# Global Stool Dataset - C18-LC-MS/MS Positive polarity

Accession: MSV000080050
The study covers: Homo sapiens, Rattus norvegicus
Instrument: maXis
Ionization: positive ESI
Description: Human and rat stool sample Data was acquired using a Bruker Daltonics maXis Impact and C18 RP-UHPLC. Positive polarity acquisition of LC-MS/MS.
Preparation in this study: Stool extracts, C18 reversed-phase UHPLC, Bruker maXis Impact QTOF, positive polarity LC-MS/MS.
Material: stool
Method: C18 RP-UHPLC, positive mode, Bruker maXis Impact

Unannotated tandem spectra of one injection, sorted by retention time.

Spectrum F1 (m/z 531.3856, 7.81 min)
134.090 <77>, 159.122 <61>, 172.100 <81>, 175.986 <75>, 184.988 <66>, 194.082 <62>, 202.958 <80>, 205.062 <62>, 215.910 <62>, 222.109 <76>, 254.107 <65>, 283.123 <59>, 288.916 <59>, 294.932 <65>, 301.151 <82>, 306.979 <67>, 313.168 <65>, 337.173 <61>, 376.954 <70>, 410.232 <84>, 427.081 <74>, 531.384 <999>

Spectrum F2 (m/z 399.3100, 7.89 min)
87.044 <106>, 98.981 <164>, 102.997 <98>, 116.058 <103>, 121.063 <182>, 121.103 <102>, 133.070 <118>, 135.075 <152>, 145.107 <113>, 175.108 <138>, 187.949 <106>, 189.161 <106>, 201.128 <220>, 214.979 <128>, 215.144 <108>, 233.153 <118>, 234.935 <108>, 247.932 <121>, 261.259 <116>, 284.878 <110>, 344.197 <105>, 399.307 <999>

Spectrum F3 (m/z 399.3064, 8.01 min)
78.929 <141>, 97.993 <144>, 102.021 <141>, 114.094 <144>, 115.964 <255>, 123.082 <124>, 126.968 <167>, 132.099 <135>, 134.063 <146>, 154.092 <135>, 167.995 <122>, 197.126 <124>, 213.048 <137>, 228.227 <135>, 229.958 <152>, 259.104 <141>, 288.149 <131>, 333.961 <189>, 337.995 <131>, 339.994 <129>, 353.958 <131>, 399.304 <999>

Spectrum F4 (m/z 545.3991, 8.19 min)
183.877 <65>, 184.898 <85>, 229.084 <79>, 237.934 <80>, 238.833 <70>, 255.116 <99>, 257.854 <69>, 265.949 <80>, 299.194 <67>, 311.320 <80>, 330.031 <67>, 339.225 <67>, 347.843 <102>, 355.022 <76>, 365.201 <65>, 459.154 <79>, 463.223 <66>, 481.766 <80>, 482.814 <69>, 542.479 <65>, 543.410 <86>, 545.399 <999>

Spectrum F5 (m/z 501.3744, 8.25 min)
150.971 <102>, 158.962 <104>, 167.012 <128>, 183.026 <108>, 193.949 <106>, 201.065 <91>, 205.085 <95>, 227.112 <112>, 230.060 <104>, 254.094 <100>, 271.961 <110>, 300.896 <132>, 301.810 <108>, 305.149 <110>, 321.214 <100>, 327.813 <171>, 389.085 <122>, 393.944 <95>, 400.955 <93>, 445.032 <110>, 458.286 <112>, 501.375 <999>

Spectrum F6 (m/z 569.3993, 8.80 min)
47.898 <54>, 123.086 <62>, 136.070 <48>, 162.906 <55>, 184.886 <102>, 203.052 <65>, 204.059 <62>, 217.171 <68>, 243.080 <54>, 265.965 <53>, 279.844 <58>, 290.876 <50>, 310.335 <51>, 310.840 <63>, 315.183 <53>, 338.829 <56>, 347.832 <51>, 349.837 <50>, 362.804 <63>, 534.516 <52>, 567.275 <65>, 569.402 <999>

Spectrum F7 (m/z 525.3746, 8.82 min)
89.058 <35>, 117.091 <50>, 142.939 <32>, 151.073 <38>, 181.044 <37>, 184.888 <43>, 184.984 <37>, 205.008 <35>, 219.038 <35>, 240.036 <36>, 268.051 <32>, 269.867 <45>, 271.129 <35>, 346.887 <38>, 362.818 <35>, 380.835 <46>, 404.104 <33>, 427.771 <38>, 462.329 <40>, 507.404 <38>, 522.591 <36>, 525.375 <999>

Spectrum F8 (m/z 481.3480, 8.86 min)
121.094 <77>, 127.091 <70>, 133.929 <83>, 136.082 <88>, 149.132 <103>, 155.016 <83>, 168.008 <106>, 171.013 <70>, 193.774 <72>, 252.133 <69>, 254.151 <80>, 298.912 <91>, 302.795 <67>, 324.768 <72>, 338.884 <86>, 349.811 <73>, 355.959 <73>, 361.192 <81>, 364.164 <83>, 403.787 <103>, 407.812 <97>, 481.351 <999>

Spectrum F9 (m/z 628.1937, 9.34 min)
149.044 <92>, 167.057 <75>, 223.064 <322>, 224.065 <102>, 225.047 <184>, 226.045 <66>, 267.001 <73>, 281.051 <157>, 285.009 <229>, 286.008 <63>, 297.082 <81>, 298.079 <66>, 299.061 <310>, 300.064 <112>, 341.019 <74>, 355.070 <999>, 356.070 <167>, 357.067 <128>, 359.028 <91>, 371.103 <159>, 372.103 <65>, 373.088 <65>

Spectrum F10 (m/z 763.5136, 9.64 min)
98.062 <119>, 101.071 <999>, 148.000 <68>, 189.960 <81>, 198.948 <71>, 237.012 <71>, 239.027 <65>, 274.920 <78>, 384.144 <74>, 384.745 <72>, 411.978 <66>, 447.337 <66>, 448.789 <75>, 460.105 <66>, 485.965 <108>, 495.258 <66>, 539.750 <65>, 585.012 <105>, 607.394 <96>, 608.395 <84>, 624.134 <103>, 678.795 <74>

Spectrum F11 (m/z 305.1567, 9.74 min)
80.951 <143>, 107.963 <92>, 117.050 <80>, 134.990 <97>, 136.050 <89>, 138.103 <78>, 164.055 <84>, 188.142 <94>, 189.120 <89>, 189.169 <113>, 192.870 <97>, 193.083 <153>, 195.088 <92>, 204.010 <198>, 225.094 <82>, 228.871 <104>, 235.087 <82>, 246.177 <90>, 264.143 <84>, 280.126 <90>, 303.141 <198>, 305.154 <999>

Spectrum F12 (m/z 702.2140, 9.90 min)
147.068 <252>, 207.033 <177>, 223.065 <481>, 225.042 <212>, 226.043 <187>, 266.998 <159>, 267.995 <152>, 281.051 <262>, 285.009 <528>, 299.060 <422>, 300.059 <165>, 341.022 <201>, 355.072 <999>, 356.072 <324>, 357.062 <254>, 359.030 <222>, 360.026 <163>, 371.098 <261>, 429.083 <255>, 430.092 <171>, 431.090 <152>, 445.125 <171>

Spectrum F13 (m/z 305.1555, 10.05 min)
106.062 <92>, 120.048 <100>, 137.072 <121>, 160.084 <98>, 177.069 <101>, 178.049 <87>, 184.889 <100>, 184.981 <84>, 185.051 <80>, 187.072 <105>, 190.101 <108>, 196.075 <98>, 207.006 <85>, 227.069 <85>, 232.161 <84>, 234.901 <96>, 245.883 <80>, 263.006 <82>, 263.887 <92>, 264.120 <80>, 303.141 <148>, 305.156 <999>

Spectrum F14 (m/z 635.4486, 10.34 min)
107.965 <77>, 126.898 <69>, 130.035 <92>, 173.157 <86>, 186.091 <70>, 225.040 <94>, 243.101 <86>, 247.219 <77>, 262.149 <74>, 291.242 <75>, 301.944 <91>, 317.096 <72>, 355.066 <70>, 387.154 <94>, 399.173 <72>, 429.071 <106>, 484.689 <80>, 510.315 <77>, 623.304 <95>, 629.135 <88>, 633.476 <70>, 635.446 <999>

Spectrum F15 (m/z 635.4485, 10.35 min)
124.089 <104>, 133.086 <73>, 155.078 <82>, 161.034 <77>, 227.132 <86>, 233.131 <73>, 246.148 <89>, 266.111 <79>, 277.013 <111>, 293.169 <74>, 295.187 <70>, 295.218 <80>, 338.075 <83>, 346.173 <74>, 373.164 <80>, 383.178 <76>, 402.190 <82>, 420.197 <70>, 454.925 <76>, 599.570 <117>, 632.776 <88>, 635.443 <999>

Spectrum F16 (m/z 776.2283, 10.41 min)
149.042 <104>, 223.062 <365>, 224.060 <134>, 266.997 <182>, 268.975 <105>, 281.051 <243>, 285.008 <242>, 286.008 <117>, 298.084 <97>, 299.060 <691>, 300.054 <202>, 303.028 <97>, 341.017 <153>, 343.019 <134>, 355.068 <999>, 356.069 <387>, 357.063 <251>, 359.026 <351>, 360.026 <279>, 371.099 <307>, 429.086 <103>, 430.087 <141>

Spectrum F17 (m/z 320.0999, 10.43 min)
133.088 <105>, 134.093 <163>, 135.081 <105>, 136.098 <165>, 152.076 <102>, 157.104 <131>, 161.111 <109>, 176.094 <123>, 176.143 <922>, 177.153 <223>, 184.054 <137>, 185.105 <113>, 189.130 <135>, 208.110 <109>, 219.087 <113>, 224.118 <121>, 231.875 <117>, 243.029 <117>, 252.115 <999>, 253.115 <167>, 254.112 <360>, 318.182 <137>

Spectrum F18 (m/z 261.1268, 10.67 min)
91.048 <121>, 98.092 <85>, 108.042 <91>, 109.075 <96>, 115.054 <121>, 121.037 <121>, 125.082 <91>, 132.962 <91>, 142.049 <85>, 146.084 <88>, 153.067 <90>, 161.105 <91>, 162.079 <136>, 178.094 <120>, 184.081 <143>, 188.112 <96>, 219.118 <146>, 222.176 <113>, 244.078 <90>, 245.157 <101>, 259.167 <116>, 261.126 <999>

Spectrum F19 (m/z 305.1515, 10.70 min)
91.053 <109>, 95.091 <92>, 108.042 <97>, 131.003 <82>, 137.032 <87>, 137.086 <83>, 147.945 <72>, 180.180 <87>, 188.142 <95>, 217.106 <73>, 218.088 <77>, 220.174 <73>, 233.103 <72>, 239.103 <97>, 244.075 <76>, 244.877 <77>, 263.196 <75>, 264.875 <73>, 286.143 <76>, 303.135 <196>, 303.245 <72>, 305.151 <999>

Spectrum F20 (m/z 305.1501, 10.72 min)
90.913 <85>, 91.057 <102>, 113.057 <72>, 120.081 <108>, 136.946 <69>, 142.053 <86>, 146.031 <68>, 150.070 <78>, 151.029 <77>, 169.017 <90>, 170.114 <74>, 174.084 <69>, 174.220 <74>, 180.057 <68>, 182.937 <68>, 192.936 <85>, 195.118 <86>, 202.106 <78>, 205.056 <69>, 241.154 <69>, 303.131 <84>, 305.150 <999>

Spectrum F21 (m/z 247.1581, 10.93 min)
83.055 <90>, 105.066 <42>, 106.061 <40>, 107.056 <113>, 109.069 <39>, 124.083 <999>, 124.107 <42>, 125.085 <83>, 136.103 <41>, 137.069 <42>, 148.082 <342>, 149.087 <75>, 156.077 <37>, 163.091 <41>, 165.106 <76>, 184.065 <49>, 187.098 <36>, 202.096 <40>, 203.146 <49>, 204.106 <47>, 245.151 <49>, 245.184 <51>

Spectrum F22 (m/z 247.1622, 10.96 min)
89.057 <49>, 95.058 <39>, 97.084 <41>, 105.074 <42>, 107.059 <101>, 108.046 <37>, 109.069 <39>, 124.085 <999>, 125.087 <147>, 135.917 <40>, 148.085 <300>, 162.099 <34>, 162.990 <57>, 165.111 <74>, 172.111 <34>, 173.082 <38>, 180.987 <39>, 187.118 <34>, 189.105 <42>, 189.122 <39>, 207.154 <34>, 216.155 <40>

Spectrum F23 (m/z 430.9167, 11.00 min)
90.977 <999>, 91.004 <113>, 104.007 <129>, 149.133 <113>, 158.967 <816>, 159.967 <77>, 180.144 <124>, 212.118 <81>, 216.932 <110>, 225.098 <84>, 226.952 <925>, 228.130 <108>, 228.923 <76>, 231.055 <84>, 243.072 <74>, 245.175 <71>, 268.063 <170>, 300.232 <79>, 332.109 <77>, 375.198 <87>, 392.188 <85>, 417.162 <74>
